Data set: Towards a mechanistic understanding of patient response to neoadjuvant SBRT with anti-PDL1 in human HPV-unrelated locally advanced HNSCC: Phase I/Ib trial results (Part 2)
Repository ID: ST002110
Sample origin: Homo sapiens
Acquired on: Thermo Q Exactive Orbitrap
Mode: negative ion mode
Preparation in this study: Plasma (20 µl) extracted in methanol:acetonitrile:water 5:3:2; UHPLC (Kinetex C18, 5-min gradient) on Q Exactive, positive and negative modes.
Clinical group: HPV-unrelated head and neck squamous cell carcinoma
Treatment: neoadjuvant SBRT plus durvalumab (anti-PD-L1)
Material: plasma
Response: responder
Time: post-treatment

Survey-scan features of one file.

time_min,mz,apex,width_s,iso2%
3.50,191.057,5.7e4,43,-
3.50,135.038,5.6e4,43,-
3.50,224.032,4.0e4,26,-
3.50,112.998,3.7e4,17,-
3.50,203.068,2.8e4,7,-
3.50,225.089,1.8e5,43,-
3.50,365.264,1.3e5,4,-
3.50,200.093,1.1e5,39,-
3.50,509.362,1.1e5,2,-
3.50,135.066,1.0e5,43,-
3.50,212.093,9.3e4,43,-
3.50,533.406,7.5e4,7,-
3.50,367.261,5.6e4,7,-
3.50,222.078,4.9e4,31,-
3.50,311.168,4.8e4,11,-
3.50,160.070,4.4e4,39,-
3.50,265.148,3.6e4,3,-
3.50,215.104,3.1e4,20,-
3.51,162.077,6.6e4,39,-
3.51,251.105,4.1e4,38,-
3.51,305.127,2.5e4,4,-
3.52,223.073,1.9e5,43,-
3.52,190.036,1.8e5,45,-
3.52,148.025,1.8e5,43,-
3.52,194.046,1.8e5,43,-
3.52,158.010,1.8e5,45,-
3.52,154.027,1.7e5,43,-
3.52,185.057,1.7e5,45,-
3.52,148.014,1.7e5,45,-
3.52,212.057,1.6e5,46,-
3.52,199.037,1.6e5,43,-
3.52,207.042,1.5e5,43,-
3.52,221.058,1.5e5,31,-
3.52,169.015,1.5e5,45,-
3.52,160.051,1.5e5,48,-
3.52,155.023,1.5e5,42,-
3.52,225.052,1.4e5,43,-
3.52,129.032,1.4e5,43,-
3.52,210.078,1.4e5,43,-
3.52,187.062,1.4e5,46,-
3.52,146.071,1.4e5,54,-
3.52,227.068,1.4e5,43,-
3.52,177.041,1.3e5,43,-
3.52,160.014,1.3e5,26,-
3.52,222.053,1.2e5,43,-
3.52,135.019,1.2e5,45,-
3.52,236.069,1.2e5,39,-
3.52,214.073,1.2e5,35,-
3.52,174.077,1.1e5,43,-
3.52,165.020,1.1e5,23,-
3.52,196.026,1.0e5,42,-
3.52,215.068,1.0e5,22,-
3.52,239.068,1.0e5,31,-
3.52,193.026,9.7e4,45,-
3.52,169.026,9.6e4,45,-
3.52,224.068,9.6e4,24,-
3.52,197.046,9.4e4,45,-
3.52,172.038,9.4e4,22,-
3.52,250.084,9.3e4,37,-
3.52,235.073,9.1e4,43,-
3.52,115.029,9.0e4,36,-
3.52,176.057,9.0e4,45,-
3.52,214.036,8.9e4,10,-
3.52,237.053,8.8e4,22,-
3.52,189.077,8.8e4,45,-
3.52,185.033,8.4e4,43,-
3.52,252.064,8.4e4,30,-
3.52,173.033,8.3e4,50,-
3.52,215.032,8.3e4,43,-
3.52,168.043,8.3e4,28,-
3.52,187.025,8.2e4,43,-
3.52,224.057,8.1e4,15,-
3.52,210.053,8.1e4,31,-
3.52,154.040,8.1e4,43,-
3.52,238.048,7.9e4,22,-
3.52,187.036,7.6e4,43,-
3.52,148.038,7.4e4,28,-
3.52,226.084,7.2e4,43,-
3.52,171.054,7.0e4,41,-
3.52,229.047,6.7e4,44,-
3.52,199.025,6.7e4,7,-
3.52,208.037,6.6e4,24,-
3.52,200.021,6.4e4,33,-
3.52,264.100,6.4e4,39,-
3.52,140.012,6.2e4,25,-
3.52,196.050,6.0e4,28,-
3.52,219.042,5.9e4,39,-
3.52,185.021,5.9e4,22,-
3.52,212.068,5.8e4,39,-
3.52,222.042,5.8e4,15,-
3.52,228.052,5.6e4,14,-
3.52,201.041,5.5e4,48,-
3.52,203.057,5.5e4,22,-
3.52,195.067,5.5e4,42,-
3.52,226.073,5.5e4,33,-
3.52,262.085,5.5e4,31,-
3.52,266.080,5.5e4,28,-
3.52,181.039,5.4e4,7,-
3.52,162.049,5.3e4,23,-
3.52,264.064,5.2e4,7,-
3.52,254.079,5.1e4,44,-
3.52,208.026,4.9e4,43,-
3.52,251.069,4.9e4,36,-
3.52,197.034,4.8e4,13,-
3.52,179.023,4.7e4,14,-
3.52,117.008,4.7e4,32,-
3.52,198.053,4.6e4,32,-
3.52,243.063,4.6e4,39,-
3.52,230.068,4.4e4,12,-
3.52,195.030,4.4e4,28,-
3.52,224.094,4.3e4,32,-
3.52,275.080,4.3e4,16,-
3.52,247.073,4.2e4,42,-
3.52,249.053,4.2e4,42,-
3.52,189.052,4.1e4,47,-
3.52,226.036,4.1e4,16,-
3.52,213.041,4.0e4,14,-
3.52,235.037,3.9e4,45,-
3.52,218.068,3.9e4,33,-
3.52,227.032,3.9e4,43,-
3.52,129.045,3.6e4,14,-
3.52,263.080,3.6e4,39,-
3.52,211.049,3.5e4,23,-
3.52,325.184,3.4e4,13,-
3.52,278.079,3.2e4,28,-
3.52,255.100,3.2e4,3,-
3.52,278.116,3.0e4,23,-
3.52,126.008,3.0e4,26,-
3.52,124.027,2.9e4,15,-
3.52,255.063,2.8e4,18,-
3.52,110.023,2.6e4,4,-
3.53,220.062,4.1e4,32,-
3.53,261.064,3.7e4,23,-
3.55,118.015,6.6e4,45,-
3.55,179.056,6.2e4,43,-
3.55,170.022,5.8e4,46,-
3.55,240.100,5.1e4,31,-
3.55,246.053,4.2e4,22,-
3.55,210.065,4.1e4,28,-
3.55,162.053,3.0e4,8,-
3.55,186.053,3.0e4,4,-
3.55,188.045,2.9e4,13,-
3.55,173.029,2.6e4,2,-
3.55,193.051,2.6e4,14,-
3.55,170.058,2.6e4,3,-
3.55,112.987,2.5e4,4,-
3.55,199.081,2.5e4,6,-
3.55,210.061,2.4e4,3,-
3.56,181.051,1.5e5,43,-
3.56,158.071,5.7e4,43,-
3.56,184.050,5.3e4,24,-
3.56,157.034,4.8e4,39,-
3.56,194.034,4.8e4,42,-
3.56,147.043,3.8e4,38,-
3.56,182.034,3.6e4,41,-
3.56,168.056,2.7e4,2,-
3.56,88.005,2.7e4,4,-
3.57,121.028,3.5e4,5,-
3.58,162.017,3.4e4,12,-
3.59,188.033,2.2e4,2,-
3.60,185.070,3.4e4,43,-
3.60,228.100,3.0e4,14,-
3.60,593.478,2.6e4,2,-
3.60,203.068,2.3e4,8,-
3.60,510.364,1.9e4,2,-
3.61,187.073,8.4e4,45,-
3.61,239.105,7.4e4,43,-
3.61,214.109,2.2e4,4,-
3.61,118.931,2.2e4,4,-
3.61,165.077,5.2e4,39,-
3.61,173.029,2.3e4,4,-
3.61,178.036,1.9e4,5,-
3.63,117.044,4.2e4,43,-
3.63,109.014,3.7e4,35,-
3.63,217.047,3.2e4,11,-
3.63,141.029,3.2e4,3,-
3.63,96.031,2.9e4,11,-
3.63,241.120,2.1e4,5,-
3.64,185.082,8.2e4,43,-
3.64,266.116,5.9e4,32,-
3.64,826.560,3.2e4,6,-
3.64,122.022,3.1e4,7,-
3.64,276.100,2.8e4,10,-
3.64,228.063,2.4e4,3,-
3.64,268.095,2.3e4,3,-
3.64,147.049,2.2e4,2,-
3.65,198.065,2.3e4,6,-
3.66,186.053,2.0e4,3,-
3.66,114.008,1.3e5,7,-
3.66,206.046,7.1e4,45,-
3.66,185.065,4.7e4,32,-
3.66,127.016,4.0e4,6,-
3.66,169.034,3.7e4,44,-
3.66,213.041,2.6e4,7,-
3.66,168.056,2.2e4,5,-
3.66,180.018,2.1e4,2,-
3.67,199.073,1.6e5,43,-
3.67,134.058,1.4e5,36,-
3.67,252.100,1.3e5,25,-
3.67,161.082,1.3e5,45,-
